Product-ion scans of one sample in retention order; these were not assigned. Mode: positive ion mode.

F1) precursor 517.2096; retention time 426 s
295.2367;3  310.9887;91  359.2473;3
373.1984;4  385.2027;3  429.2272;4
457.1194;10  459.1817;7  473.1891;3
481.3525;3  485.1609;7  498.5558;8
499.3624;46  500.3452;100

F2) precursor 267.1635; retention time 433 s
123.1219;36  169.0391;47  183.0825;21
185.1388;17  197.1989;49  203.2520;10
207.1614;16  209.0602;32  211.2140;42
221.2335;20  225.1928;36  231.2038;21
239.2041;12  249.1880;100

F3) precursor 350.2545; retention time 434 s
115.0799;4  143.0827;5  144.1240;6
171.1404;100  218.1528;93  332.2537;6
333.2158;2

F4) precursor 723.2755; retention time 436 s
189.0315;3  245.0944;16  301.1570;3
311.0008;14  367.0634;100  381.0791;8
423.1260;13  437.1417;65  611.1498;10
667.2130;29  723.2756;27

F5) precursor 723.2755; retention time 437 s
311.0530;2  367.0586;22  423.1220;8
437.1411;20  611.1488;5  667.2275;100
705.4559;5  706.4763;2

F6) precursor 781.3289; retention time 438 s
141.0557;6  193.0254;6  197.0781;7
235.1464;6  358.1606;7  367.0630;35
423.1263;12  437.1383;16  478.3240;7
531.1380;6  652.2344;7  667.2155;34
694.2692;13  723.2753;100

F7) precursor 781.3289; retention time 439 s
651.4553;2  693.4485;3  696.3381;5
699.2783;5  721.3846;7  723.3142;100
724.0605;2  737.5816;4  738.4583;4
763.4337;11  764.4684;7

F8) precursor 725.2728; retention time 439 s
245.0944;19  312.9978;15  367.0637;16
368.0669;15  369.0605;100  383.0763;8
425.1237;13  437.1420;7  438.1455;11
439.1390;64  613.1478;10  668.2164;6
669.2107;31  725.2737;28

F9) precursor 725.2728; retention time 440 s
244.9812;2  313.0206;2  367.0892;3
368.1152;3  369.0113;21  425.1943;8
438.1343;3  439.0737;18  613.1576;4
667.4062;4  668.2943;18  669.1887;100
707.4885;2

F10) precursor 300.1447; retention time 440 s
183.0859;1  190.0829;3  193.8349;1
225.2641;3  237.2456;1  240.3022;4
245.2334;1  257.2797;2  264.2318;3
265.2701;1  272.2355;1  282.2777;14
283.1319;24  300.1485;100

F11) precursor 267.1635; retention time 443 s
137.1169;9  155.1458;8  169.1729;52
183.1504;23  193.1953;9  197.1390;20
207.1651;20  209.0761;22  211.2008;21
221.2723;15  225.2061;21  231.2078;16
235.2113;9  249.1779;100

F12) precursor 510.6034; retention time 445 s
133.0844;6  134.0907;5  150.0856;3
162.1110;9  163.1172;51  164.1234;32
191.0901;41  191.1119;2  192.0962;100
192.1165;2  193.1022;35  209.1228;3
210.1291;72  211.1338;3

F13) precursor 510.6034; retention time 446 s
150.0453;3  162.1450;4  163.1277;13
164.1287;4  191.1158;17  192.0936;35
193.1197;14  209.1839;6  210.1111;100
211.0876;6  389.4579;2  462.7356;3
490.7933;5  492.5981;63

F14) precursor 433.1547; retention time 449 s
159.1169;3  215.1770;13  223.0259;9
227.0327;2  244.9928;12  271.1757;7
279.1121;35  321.0200;36  335.1624;51
377.0992;100  415.3148;3  433.1522;95

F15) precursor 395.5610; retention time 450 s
94.0799;3  95.0863;100  96.0929;3

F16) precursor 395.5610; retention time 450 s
95.0941;100  239.1491;2  266.9760;2
307.1487;3  335.2451;5  339.1270;3
348.6866;3  378.2708;3

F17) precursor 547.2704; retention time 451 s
319.2402;3  319.9744;3  459.3755;6
470.3951;5  487.2788;16  489.2497;10
491.1686;63  502.9570;4  503.6595;10
511.5236;5  528.4297;7  529.3633;100
530.3640;48  538.1497;5

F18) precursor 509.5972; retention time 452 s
133.0844;9  134.0907;3  147.1172;3
162.1110;29  163.1172;58  164.1234;20
190.0840;9  191.0901;80  191.1126;3
192.0962;100  193.1023;22  209.1228;46
210.1291;49  321.0297;13

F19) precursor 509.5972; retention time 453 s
162.0897;11  163.0804;12  190.0973;6
191.0607;37  192.0687;43  193.0759;10
209.1044;70  210.0915;82  271.1817;6
335.1362;19  453.1106;27  463.5677;56
490.5750;42  491.5588;100

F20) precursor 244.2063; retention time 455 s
123.0721;15  147.0340;4  149.1590;6
163.1913;7  167.1887;22  180.1587;6
181.1091;7  183.1726;5  185.1177;4
186.1552;14  198.0747;5  199.2054;9
226.1625;100  227.1154;54

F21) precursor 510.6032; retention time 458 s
133.0842;4  162.1110;7  163.1171;44
164.1226;40  165.1274;11  191.0899;38
192.0958;100  193.1009;66  194.1061;17
210.1290;58  211.1334;42  212.1392;3
492.5904;3  493.5978;2

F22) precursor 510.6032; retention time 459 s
150.1124;5  163.0850;17  164.0996;12
191.1025;16  192.0855;49  193.0739;40
194.1072;10  210.0934;100  211.0754;85
465.5705;54  491.7409;10  492.5993;67
493.5895;90  494.3253;5

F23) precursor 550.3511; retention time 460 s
184.0362;100  505.5201;34  506.5171;13
532.3989;3  533.3221;2

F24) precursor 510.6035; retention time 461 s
133.0844;6  134.0907;4  150.0857;2
162.1110;9  163.1172;49  164.1234;33
191.0902;41  192.0962;100  193.1023;36
209.1229;4  210.1292;75  211.1339;3

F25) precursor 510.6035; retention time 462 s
150.0782;3  163.1170;11  164.1856;3
191.1127;17  192.1223;36  193.0966;15
209.2273;8  210.1288;100  211.0927;7
462.7334;3  490.6723;4  492.6004;60
493.3426;7

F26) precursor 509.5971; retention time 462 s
133.0843;9  134.0905;3  150.0855;2
162.1109;30  163.1171;58  164.1233;22
190.0838;9  191.0900;80  191.1121;3
192.0961;100  193.1022;22  209.1227;44
210.1290;48  321.0299;2

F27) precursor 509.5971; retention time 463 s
133.1189;3  149.1329;3  150.0706;3
162.1311;14  163.0846;13  190.0613;6
191.0632;37  192.0723;41  193.0894;10
209.1060;72  210.0951;80  211.1035;4
453.1547;3  491.5465;100

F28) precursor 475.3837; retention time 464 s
133.0843;4  134.0906;3  149.0792;3
150.0855;3  162.1109;23  163.1171;43
190.0838;6  191.0900;88  191.1112;2
192.0960;100  208.1165;4  209.1226;66
428.3726;3  429.3782;7

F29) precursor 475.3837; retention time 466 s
162.1073;3  163.1308;6  190.0960;3
191.1051;25  192.0823;22  208.0788;11
209.0990;100  428.3769;9  429.3881;14
456.3999;22  457.3698;35

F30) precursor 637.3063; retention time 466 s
337.0248;7  393.0876;16  469.1188;5
525.1813;38  581.2443;100  637.3068;13

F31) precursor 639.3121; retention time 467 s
337.0244;4  338.0282;3  339.0289;2
393.0873;5  394.0905;9  395.0923;7
471.1249;3  525.1805;3  526.1841;16
527.1870;31  581.2474;2  582.2475;27
583.2499;100  639.3133;16

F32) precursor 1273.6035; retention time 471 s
337.0255;5  393.0866;11  525.1806;28
581.2438;100  637.3056;25

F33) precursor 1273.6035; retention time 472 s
469.1038;2  525.1678;13  581.2065;39
637.2557;100  637.9565;2

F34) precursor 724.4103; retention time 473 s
241.2581;11  337.3232;13  537.1998;17
637.2772;35  638.3829;100  639.8521;12
643.3544;10  660.5195;17  661.4666;13
663.5173;14  689.4188;27  706.6979;55
707.5610;58  716.0096;30

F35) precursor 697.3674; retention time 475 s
593.2953;2  626.0614;3  637.2867;100
638.2664;15  659.2817;43  660.4379;12
667.3786;2  679.5085;3  688.2839;11
688.9987;9

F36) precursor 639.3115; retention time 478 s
337.0246;3  338.0278;4  339.0289;2
393.0876;4  394.0905;8  395.0923;7
471.1233;3  526.1844;14  527.1870;31
582.2478;23  583.2501;100  639.3134;15

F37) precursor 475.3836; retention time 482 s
133.0844;5  134.0905;3  149.0792;3
150.0856;4  162.1108;23  163.1171;43
190.0838;7  191.0900;95  191.1124;2
192.0960;100  208.1164;5  209.1226;52
428.3726;3  429.3784;5

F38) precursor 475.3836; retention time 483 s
162.0910;3  163.0904;7  190.1163;4
191.0694;27  192.0828;23  208.0998;10
209.1117;100  428.3661;9  429.3510;13
456.3509;22  457.3475;32

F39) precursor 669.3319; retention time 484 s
181.0265;20  189.0316;3  227.0472;4
245.0944;8  283.1100;13  313.1208;32
339.1729;3  353.1881;3  369.1835;100
383.1993;3  501.1454;4  557.2073;52
613.2705;79  669.3337;31

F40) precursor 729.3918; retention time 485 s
247.8209;2  369.1822;9  370.1861;9
371.1942;3  525.1530;3  558.2100;7
559.2123;3  613.2686;12  614.2726;47
615.2755;22  669.3305;16  670.3354;100
671.3387;68  729.3982;20

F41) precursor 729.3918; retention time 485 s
669.5582;19  670.4260;100  671.3677;24

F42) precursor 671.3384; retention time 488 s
181.0266;25  283.1102;11  313.1211;27
314.1245;24  369.1841;68  370.1870;94
371.1895;35  557.2081;16  558.2117;58
559.2141;36  613.2703;12  614.2746;100
615.2767;78  671.3399;43

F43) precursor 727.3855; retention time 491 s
90.0635;5  127.9773;5  132.8495;5
161.0920;5  227.9630;5  369.1841;32
555.2177;4  557.2059;18  613.2715;74
652.3760;6  659.2302;4  669.3347;100

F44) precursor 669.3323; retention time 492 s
181.0263;17  189.0313;2  227.0472;3
245.0941;8  283.1098;12  313.1206;29
339.1724;3  353.1879;2  369.1833;100
383.1986;3  501.1451;4  557.2069;57
613.2701;99  669.3333;44

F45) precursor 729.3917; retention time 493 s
669.4044;14  670.3652;100  671.3468;43

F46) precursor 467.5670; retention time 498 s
120.0809;34  121.0871;52  167.0927;100
168.0965;2

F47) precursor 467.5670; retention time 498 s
120.0810;17  121.0743;23  167.0894;100
168.0263;4  420.7533;3  448.7028;5
449.5523;35

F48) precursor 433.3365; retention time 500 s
133.1085;17  136.1061;4  162.1109;18
163.1171;63  164.1010;4  190.1058;4
191.1122;8  192.0961;4  204.0995;7
205.1055;100  206.1117;97  223.1385;63
372.3098;6  373.3160;21

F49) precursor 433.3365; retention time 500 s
133.0850;6  166.0844;2  205.1264;13
206.1004;12  223.1359;100  372.3494;5
373.3415;14  400.3041;20  401.3105;58
414.3806;11  415.4330;26

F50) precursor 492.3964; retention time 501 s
406.9549;23  432.0632;54  433.3056;45
434.3474;54  435.1144;25  446.3148;17
447.4322;80  456.3417;28  457.1703;54
464.6544;54  473.3289;54  474.2368;100
475.2191;97  483.4723;46

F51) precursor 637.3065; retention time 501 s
337.0245;7  393.0871;16  469.1178;5
525.1807;38  581.2436;100  637.3060;15

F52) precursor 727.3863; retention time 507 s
184.0746;3  223.1788;2  239.0316;13
316.2524;2  369.1796;3  371.1274;16
427.1887;100  613.2709;14  615.2133;19
634.6848;2  668.6603;4  669.3318;33
671.2757;48  683.3470;3

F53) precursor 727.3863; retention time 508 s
427.1706;39  645.2222;4  648.5237;6
655.3028;4  667.2970;8  668.8203;8
669.4232;100  670.3960;6  671.3230;67
672.2991;7  683.5644;4  709.0430;5
709.7079;7  710.5007;6

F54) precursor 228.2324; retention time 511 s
74.0154;8  102.1316;51  113.1191;9
116.1096;19  135.0612;10  150.1246;8
151.0987;6  168.1324;17  169.1167;27
170.1472;27  186.2134;18  193.1168;100
210.1586;88  211.2385;94

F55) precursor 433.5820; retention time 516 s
114.0664;4  133.0834;100  133.1083;95

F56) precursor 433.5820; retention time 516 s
133.0764;100  134.0340;4  386.7047;6
414.7469;9  416.2150;5

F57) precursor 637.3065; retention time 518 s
337.0245;9  393.0872;20  469.1183;6
525.1808;45  581.2436;100  637.3055;12

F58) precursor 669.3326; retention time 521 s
181.0268;20  227.0479;4  245.0948;8
283.1105;13  313.1213;32  369.1842;100
370.1873;12  383.1999;4  501.1462;4
557.2084;54  558.2118;9  613.2714;88
614.2758;16  669.3348;39

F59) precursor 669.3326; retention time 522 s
369.2725;11  557.2646;10  613.3021;100
614.0583;3  669.3227;3

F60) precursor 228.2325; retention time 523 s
88.0827;100  109.1284;10  110.0816;9
116.1149;40  123.0309;16  142.1596;20
164.1785;11  168.1785;20  169.2172;33
170.1552;86  175.2066;63  182.1991;59
187.1135;23  193.1298;78

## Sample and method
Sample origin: Homo sapiens
Mass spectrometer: LTQ Velos ETD
Clinical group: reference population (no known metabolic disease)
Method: lipidomics LC-MS/MS positive mode
Material: cerebrospinal fluid
Data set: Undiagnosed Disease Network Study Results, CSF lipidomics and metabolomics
